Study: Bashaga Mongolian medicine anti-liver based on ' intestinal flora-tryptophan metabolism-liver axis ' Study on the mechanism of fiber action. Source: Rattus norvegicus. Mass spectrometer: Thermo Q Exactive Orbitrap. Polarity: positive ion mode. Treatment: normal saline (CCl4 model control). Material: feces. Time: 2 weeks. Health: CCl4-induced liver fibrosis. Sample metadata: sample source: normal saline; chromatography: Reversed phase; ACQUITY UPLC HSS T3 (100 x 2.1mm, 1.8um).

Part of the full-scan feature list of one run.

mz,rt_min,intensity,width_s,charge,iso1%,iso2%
577.3193,12.59,2.6e5,39,-,-,-
138.0663,12.59,2.1e5,17,-,-,-
149.0824,12.59,2.1e5,15,-,-,-
367.3361,12.62,8.4e5,11,1,37,-
259.1904,12.62,4.1e5,9,-,-,-
432.2668,12.62,2.3e5,17,-,-,-
233.9712,12.62,2.2e5,54,-,-,-
858.1005,12.62,2.0e5,15,-,-,-
805.4837,12.62,1.1e5,15,-,-,-
376.2593,12.62,1.0e5,15,-,-,-
397.3466,12.66,1.8e6,11,1,35,-
395.3308,12.66,2.5e5,11,-,-,-
381.3153,12.69,2.7e5,9,-,-,-
139.9147,12.73,2.6e5,19,-,-,-
200.2635,12.73,1.8e5,19,-,-,-
496.4213,12.73,1.6e5,15,-,-,-
426.3812,12.77,5.1e5,9,-,-,-
435.3234,12.80,1.0e6,6,-,-,-
568.4268,12.80,5.0e5,6,-,-,-
136.1122,12.80,1.4e5,28,-,-,-
359.1677,12.84,2.7e5,32,-,-,-
440.2861,12.84,2.6e5,11,-,-,-
393.3151,12.87,1.7e6,9,-,-,-
394.3180,12.87,8.3e5,9,-,-,-
447.2568,12.87,5.1e5,11,-,-,-
584.4729,12.87,5.0e5,11,-,-,-
693.4760,12.87,4.8e5,11,-,-,-
855.1191,12.87,4.6e5,13,-,-,-
617.2779,12.87,4.0e5,11,-,-,-
588.5519,12.87,3.9e5,13,-,-,-
565.5670,12.87,3.7e5,19,-,-,-
733.5493,12.87,3.1e5,19,-,-,-
526.3949,12.87,2.9e5,9,-,-,-
784.0560,12.87,2.8e5,11,-,-,-
345.9095,12.87,2.6e5,19,-,-,-
545.4003,12.87,2.5e5,19,-,-,-
